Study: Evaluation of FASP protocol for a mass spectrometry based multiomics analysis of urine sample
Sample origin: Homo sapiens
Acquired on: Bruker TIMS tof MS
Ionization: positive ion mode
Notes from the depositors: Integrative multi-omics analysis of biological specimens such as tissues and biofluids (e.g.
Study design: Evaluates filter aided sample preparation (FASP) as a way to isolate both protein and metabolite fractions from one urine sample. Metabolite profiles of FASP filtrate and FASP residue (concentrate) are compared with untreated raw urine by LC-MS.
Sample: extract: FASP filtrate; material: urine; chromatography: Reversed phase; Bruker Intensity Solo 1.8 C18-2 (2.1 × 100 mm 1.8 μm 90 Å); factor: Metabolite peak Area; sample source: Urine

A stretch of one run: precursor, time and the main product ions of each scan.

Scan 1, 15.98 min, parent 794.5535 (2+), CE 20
strong (>30%): 146.980 184.071 780.542
medium (5-30%): 57.069 86.096 575.495 597.478 598.478 623.490 781.539 782.559 783.556 796.513 797.516 806.555 807.568 808.572 809.575

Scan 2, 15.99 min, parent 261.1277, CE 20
strong (>30%): 156.049 161.094
medium (5-30%): 56.018 72.002 93.032 96.015

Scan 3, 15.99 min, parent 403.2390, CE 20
strong (>30%): 57.070 133.893 319.222 403.239
medium (5-30%): 169.068 184.071 185.068 187.149 239.231 266.880 273.177 274.210 319.243
weak (<5%): 142.074 158.962 172.996 181.980 247.234

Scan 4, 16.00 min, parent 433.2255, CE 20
strong (>30%): 40.961 69.070 184.073 185.046 192.994 241.018 293.145 313.269 363.159 397.167 425.800 433.226
medium (5-30%): 224.130 247.253 261.989 279.957 345.202 414.293

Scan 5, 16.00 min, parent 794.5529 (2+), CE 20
strong (>30%): 146.978 184.071 780.541 796.513
medium (5-30%): 70.072 86.096 575.490 623.491 781.544 782.545 796.570 797.517 806.557 807.553 808.572 809.642 810.580 1284.129

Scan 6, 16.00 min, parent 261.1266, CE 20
strong (>30%): 168.176 261.126
medium (5-30%): 90.001 122.071 164.870 206.857

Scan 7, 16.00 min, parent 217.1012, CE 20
strong (>30%): 72.888 103.899 150.847 169.975

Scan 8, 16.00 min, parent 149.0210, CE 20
strong (>30%): 65.036
medium (5-30%): 49.300 55.018 72.882 78.468 105.594

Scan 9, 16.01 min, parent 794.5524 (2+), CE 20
strong (>30%): 146.979 184.070 780.542
medium (5-30%): 124.997 597.476 603.529 758.565 781.542 782.529 782.562 792.585 796.514 797.510 798.466 806.558 808.572 809.558 809.646

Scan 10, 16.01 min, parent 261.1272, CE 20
strong (>30%): 261.126
medium (5-30%): 43.054 155.081 199.207 243.207

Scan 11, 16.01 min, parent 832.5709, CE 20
strong (>30%): 146.980 184.072 649.505 652.588 832.566
medium (5-30%): 185.072 293.199 374.244 391.241 436.096 650.568 651.520 652.525 653.591 776.582 780.539 811.045 830.549

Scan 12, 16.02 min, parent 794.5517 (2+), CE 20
strong (>30%): 146.981 184.070 780.541 796.508 806.560 808.571
medium (5-30%): 108.086 575.501 597.478 737.441 781.542 782.555 792.578 796.607 797.521 807.555 809.575 809.636

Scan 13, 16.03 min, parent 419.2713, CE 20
strong (>30%): 419.272
medium (5-30%): 57.068 149.079 184.073 199.027 225.039
weak (<5%): 170.114 215.088 216.233 224.097 271.999 300.693 308.063 337.162 352.058

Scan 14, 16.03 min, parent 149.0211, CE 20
strong (>30%): 65.037
medium (5-30%): 66.817 112.770 137.370 146.145

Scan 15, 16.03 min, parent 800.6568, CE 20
strong (>30%): 184.071
medium (5-30%): 185.072 800.656
weak (<5%): 45.032 98.981 136.045 146.977 168.145 290.257 310.820 499.166 616.314 780.532 782.547 784.579 788.637 798.522 798.588

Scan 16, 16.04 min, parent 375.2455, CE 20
strong (>30%): 375.246
medium (5-30%): 191.036 292.858
weak (<5%): 67.012 74.076 167.952 209.833 242.879 258.909 296.116 315.322 329.757 334.931

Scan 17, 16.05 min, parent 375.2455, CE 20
strong (>30%): 375.245
medium (5-30%): 262.249
weak (<5%): 55.905 121.114 206.776 212.996 232.968 263.967 307.247

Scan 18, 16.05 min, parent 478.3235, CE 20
strong (>30%): 217.082 249.137 360.183 424.250 478.320
medium (5-30%): 43.919 55.080 80.977 105.078 128.873 193.918 200.896 224.808 336.296 354.067 359.958 445.106

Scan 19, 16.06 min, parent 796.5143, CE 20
strong (>30%): 184.070
medium (5-30%): 86.095 111.117 146.980 185.072 576.497 597.474 598.479 780.542 781.544 796.513
weak (<5%): 67.054 121.100 613.558 626.585 758.561 782.543 783.561

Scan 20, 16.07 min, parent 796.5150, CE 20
strong (>30%): 184.071
medium (5-30%): 146.979 185.073 603.529 737.444 758.560 760.576 780.539 781.547 784.545 796.516
weak (<5%): 147.983 162.954 576.503 722.483 759.557 785.571 794.597

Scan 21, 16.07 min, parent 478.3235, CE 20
strong (>30%): 70.065 118.900 131.084 204.072 305.846 443.317 478.321
medium (5-30%): 41.226 41.388 69.315 93.096 96.920 134.238 140.784 147.927 201.724 212.171 367.136

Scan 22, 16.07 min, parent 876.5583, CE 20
strong (>30%): 146.979 281.983 315.094 601.514 606.539 625.510 626.519 652.588 747.486 749.497 750.566 776.414 780.546 806.558 807.558 808.576 809.576 810.582

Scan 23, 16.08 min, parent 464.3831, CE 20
strong (>30%): 464.383
medium (5-30%): 290.216 445.365
weak (<5%): 89.119 131.931 132.984 172.835 230.884 264.754 312.226 312.810 327.211 329.705 337.159 380.178 408.977 412.074

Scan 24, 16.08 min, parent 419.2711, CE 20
strong (>30%): 419.272
medium (5-30%): 155.008 160.991 184.072 185.095 206.030 218.005 226.051 262.253 267.083 334.164
weak (<5%): 85.116 109.046 136.120 358.773 388.789

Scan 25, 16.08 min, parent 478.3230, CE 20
strong (>30%): 45.032 139.014 164.916 288.238 437.083 478.320
medium (5-30%): 43.943 88.928 101.122 155.988 179.085 299.011 312.910 337.020 359.851 364.867 403.428 424.215

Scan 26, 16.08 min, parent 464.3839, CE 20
strong (>30%): 464.383
weak (<5%): 85.991 139.018 188.131 190.224 247.899 297.146 314.129 331.277 341.981 373.442 378.195 387.083 427.400

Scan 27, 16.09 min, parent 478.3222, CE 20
strong (>30%): 124.937 131.929 158.015 184.070 200.068 308.290 337.269 343.963 478.327
medium (5-30%): 42.038 186.909 200.028 254.202 276.952 300.148 326.920 327.011 362.707

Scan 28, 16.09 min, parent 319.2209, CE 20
strong (>30%): 57.069 59.029 75.027 166.071 319.224
medium (5-30%): 94.971 251.171

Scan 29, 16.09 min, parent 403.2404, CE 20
strong (>30%): 57.070 322.135 403.239
medium (5-30%): 118.991 184.062 202.155 275.068 339.375
weak (<5%): 140.128 254.264 264.176 276.267 314.157 384.746

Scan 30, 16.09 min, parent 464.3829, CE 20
strong (>30%): 464.385
medium (5-30%): 62.981 119.084 191.035 293.277 313.207
weak (<5%): 55.054 98.137 148.119 184.070 192.084 282.273 326.369 360.436 370.822 377.186 379.198 387.078

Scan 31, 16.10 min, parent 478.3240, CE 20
strong (>30%): 79.068 124.999 433.249 463.219
medium (5-30%): 48.009 57.926 76.037 120.158 236.745 360.221

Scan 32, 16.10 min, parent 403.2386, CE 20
strong (>30%): 184.072 211.147 262.249 264.265 330.271 403.240
medium (5-30%): 77.979 103.896 118.869 134.952 148.132 240.080 265.993

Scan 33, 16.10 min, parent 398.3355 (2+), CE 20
strong (>30%): 41.040 43.053 45.033 57.069 124.998 184.071 209.116 262.251 264.261 271.151
medium (5-30%): 46.064 55.053 61.045 73.027 108.078 292.300 321.205 401.321

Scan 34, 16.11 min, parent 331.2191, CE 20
strong (>30%): 43.053 172.123 331.219
medium (5-30%): 66.900 155.925 172.005 207.889 241.275 307.870

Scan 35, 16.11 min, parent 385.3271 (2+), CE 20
strong (>30%): 41.037 57.069 124.997 184.071 185.009 236.233 264.265
medium (5-30%): 42.033 55.053 58.074 107.082 185.129 262.248 273.071 340.343 340.355 472.377
weak (<5%): 40.302

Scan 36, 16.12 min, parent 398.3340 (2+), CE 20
strong (>30%): 43.054 45.032 184.072 262.249 264.265
medium (5-30%): 46.064 55.053 69.066 121.062 133.086 220.201 265.263 271.152 319.188 338.335 371.239 382.400 419.245

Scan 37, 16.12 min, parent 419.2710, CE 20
strong (>30%): 419.271
medium (5-30%): 55.056 57.071 98.985 107.082 155.007 265.247 319.144 333.165
weak (<5%): 111.051 115.913 121.003 147.135 148.959 182.078 227.041 249.039 362.159

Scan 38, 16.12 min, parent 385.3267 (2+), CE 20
strong (>30%): 55.053 124.997 236.235 264.268 387.211 749.494
medium (5-30%): 45.389 47.627 64.211 65.620 67.072 68.889 72.138 74.718 80.621 109.726 128.935 132.984

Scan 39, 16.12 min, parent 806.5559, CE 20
strong (>30%): 146.980 184.071 623.493 806.554
medium (5-30%): 164.988 239.236 601.508 602.518 604.531 621.478 624.497 625.505 626.513 626.576 750.559 780.541 781.555 804.534

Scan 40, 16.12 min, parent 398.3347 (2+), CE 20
strong (>30%): 45.034 57.069 69.068 124.996 184.070 262.250 264.263
medium (5-30%): 41.040 43.017 60.083 71.073 71.085 86.095 89.059 198.185 250.246 270.637 337.161

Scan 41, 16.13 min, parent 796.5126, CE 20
strong (>30%): 184.071
medium (5-30%): 146.979 185.075 597.476 598.479 721.464 760.573 780.539 781.546 794.590 796.512
weak (<5%): 124.999 613.467 625.506 652.584 723.485 758.551 783.571

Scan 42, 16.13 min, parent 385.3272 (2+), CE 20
strong (>30%): 43.055 55.053 81.070 125.000 184.070 265.267
medium (5-30%): 41.037 55.567 57.451 57.958 82.610 103.368 122.805 123.181 146.632 164.990 228.909 264.266

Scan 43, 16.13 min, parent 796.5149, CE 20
strong (>30%): 184.071
medium (5-30%): 40.960 57.069 86.094 124.999 146.979 162.951 185.071 378.369 502.324 576.501 625.514 626.577 760.571 780.549 781.545 794.589 796.517

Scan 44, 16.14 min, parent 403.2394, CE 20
strong (>30%): 43.053 155.083 171.011 184.073 340.303 347.259 369.163 403.243
medium (5-30%): 101.947 123.146 140.957 154.985 217.126 258.020 280.068 289.074 302.265 322.138

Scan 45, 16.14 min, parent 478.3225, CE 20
strong (>30%): 58.063 62.980 184.072 245.189 248.877 274.176 283.257 318.139 387.269 478.320
medium (5-30%): 43.394 46.395 53.460 58.720 69.307 284.739

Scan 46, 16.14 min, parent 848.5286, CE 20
strong (>30%): 146.979 184.070 575.498 597.483 598.478 665.501 721.471 780.543 781.540 782.551 848.524
medium (5-30%): 502.323 576.499 599.490 667.514 783.560 788.575 789.492

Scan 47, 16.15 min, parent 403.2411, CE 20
strong (>30%): 403.240
medium (5-30%): 69.069 184.070 187.107 262.247 324.152 333.931 361.220
weak (<5%): 76.949 77.904 86.880 130.164 174.803 236.803 276.293 291.847 299.225

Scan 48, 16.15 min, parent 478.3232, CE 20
strong (>30%): 43.054 459.219 461.202 478.325
medium (5-30%): 109.099 124.935 137.049 152.109 166.136 171.956 173.940 193.131 291.251 311.871 337.127 342.987 344.762 384.009

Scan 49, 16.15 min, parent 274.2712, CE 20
strong (>30%): 255.248 256.264 274.269
medium (5-30%): 92.875 95.969 147.120 148.963 150.128 230.881 260.774 266.819

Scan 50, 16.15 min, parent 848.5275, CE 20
strong (>30%): 146.980 597.479 780.539 848.531
medium (5-30%): 146.995 184.072 244.918 314.201 576.499 598.478 599.497 665.507 721.466 781.549 782.549 791.511 801.533 830.659

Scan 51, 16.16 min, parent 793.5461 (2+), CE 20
strong (>30%): 146.979 184.071 780.541 781.546 796.519
medium (5-30%): 86.095 105.067 185.074 323.289 575.497 603.527 721.470 749.497 782.562 806.555 807.554 808.577 809.576

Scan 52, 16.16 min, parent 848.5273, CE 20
strong (>30%): 146.979 466.236 575.492 597.476 598.480 665.500 721.470 780.537 848.536
medium (5-30%): 184.072 185.068 367.982 666.508 722.468 781.537 781.561 790.495 846.227

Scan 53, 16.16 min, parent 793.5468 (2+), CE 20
strong (>30%): 146.980 184.071 597.480 780.539 806.561 808.567
medium (5-30%): 161.128 162.954 625.513 721.460 781.545 782.558 784.571 796.516 796.573 797.526 807.628 809.639

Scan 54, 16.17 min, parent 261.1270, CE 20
strong (>30%): 261.127
medium (5-30%): 44.500 73.417 122.653 189.786 211.690 252.540

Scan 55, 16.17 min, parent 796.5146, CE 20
strong (>30%): 184.070
medium (5-30%): 146.979 575.492 597.474 598.485 625.501 652.600 758.556 780.535 781.546 782.553 794.597 796.511
weak (<5%): 86.095 98.981 604.521 626.571 737.474

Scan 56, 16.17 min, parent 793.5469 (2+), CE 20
strong (>30%): 146.979 184.070 780.539 782.559 806.554 808.565
medium (5-30%): 162.951 185.069 603.531 623.488 624.487 721.467 747.469 758.557 781.537 796.519 807.553 809.644

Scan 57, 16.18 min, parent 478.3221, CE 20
strong (>30%): 45.031 61.039 478.329
medium (5-30%): 261.018 322.056 370.217 427.413 454.433 467.995

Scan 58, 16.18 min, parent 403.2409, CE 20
strong (>30%): 403.240
medium (5-30%): 56.049 98.983 145.100 159.041 184.073 202.998 265.266 322.160 329.226 360.313
weak (<5%): 132.105 138.818 191.127 206.929 307.807 319.287 360.692

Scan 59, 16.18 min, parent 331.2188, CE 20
strong (>30%): 141.067 331.217
medium (5-30%): 44.965 56.925 56.975 74.053 109.033 122.015 166.185 178.866 188.891 223.006 240.262

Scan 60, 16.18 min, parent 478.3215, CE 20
strong (>30%): 57.070 197.043 281.045 339.753 461.259 464.217 478.323
medium (5-30%): 77.024 89.017 173.223 175.053 213.933 229.119 345.232 376.955 405.096 440.285 463.210

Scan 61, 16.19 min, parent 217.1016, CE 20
strong (>30%): 73.027
medium (5-30%): 65.615 70.682 87.832 96.262 127.269 154.441 155.741 164.798 174.581 178.480 181.635 197.661 207.092

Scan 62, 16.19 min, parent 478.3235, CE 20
strong (>30%): 113.051 136.999 152.064 164.923 184.071 213.106 432.748 432.792 433.050 435.459 463.216 475.933 478.323
medium (5-30%): 44.937 211.956 238.995 309.306 310.158

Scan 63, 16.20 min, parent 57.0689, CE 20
strong (>30%): 49.906

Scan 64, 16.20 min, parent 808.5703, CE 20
strong (>30%): 146.979 184.071 806.554 808.569
medium (5-30%): 603.526 623.494 624.499 625.506 626.510 626.573 747.482 749.497 780.542 781.542
weak (<5%): 599.466 601.513 652.592 748.494

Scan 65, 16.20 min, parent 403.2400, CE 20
strong (>30%): 53.040 153.069 157.099 184.070 185.798 203.991 264.261 386.161 403.239
medium (5-30%): 79.062 145.951 175.802 185.074 220.843 265.322 272.082 309.837

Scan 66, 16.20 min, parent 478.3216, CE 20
strong (>30%): 43.017 105.067 168.076 245.002 263.079 337.266 478.324
medium (5-30%): 45.224 59.186 60.401 70.273 84.968 93.061 100.173 114.523 115.805 124.234 138.063

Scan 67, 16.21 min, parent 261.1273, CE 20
strong (>30%): 261.128
medium (5-30%): 41.909 48.927 114.900 141.929 219.173

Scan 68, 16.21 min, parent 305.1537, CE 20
strong (>30%): 91.051 116.053 305.153
medium (5-30%): 75.383 83.721 93.069 98.895 105.698 128.971 146.039 156.361 160.528 180.083 225.435 267.394

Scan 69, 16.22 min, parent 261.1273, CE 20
strong (>30%): 261.126
medium (5-30%): 57.069 198.821 205.158 227.896 239.048 243.204

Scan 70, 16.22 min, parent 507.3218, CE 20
strong (>30%): 367.313 507.323
medium (5-30%): 57.068 142.060 174.127 387.090 410.361
weak (<5%): 54.050 160.078 244.803 310.751 370.217 421.861 483.462

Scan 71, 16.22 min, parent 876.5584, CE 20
strong (>30%): 184.074 228.202 350.179 389.087 597.477 625.503 625.529 627.514 748.491 749.498 750.560 806.547 807.561 807.627 808.566 809.575 874.542 876.552

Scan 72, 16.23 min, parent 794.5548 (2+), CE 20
strong (>30%): 184.070
medium (5-30%): 146.980 597.476 624.497 722.467 780.541 781.545 782.556 796.512 796.609 797.623 806.558 807.559 808.566 809.571 809.634 810.589 836.646

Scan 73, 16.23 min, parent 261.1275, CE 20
strong (>30%): 41.038 232.165
medium (5-30%): 74.366 90.195 92.693 113.543 119.308 119.418 138.348 149.393

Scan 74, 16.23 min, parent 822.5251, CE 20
strong (>30%): 97.100 146.979 184.072 604.502 639.579 640.589 641.502 642.502 658.502 766.491 780.539 817.573 822.537
medium (5-30%): 111.116 184.088 633.396 652.598 806.555
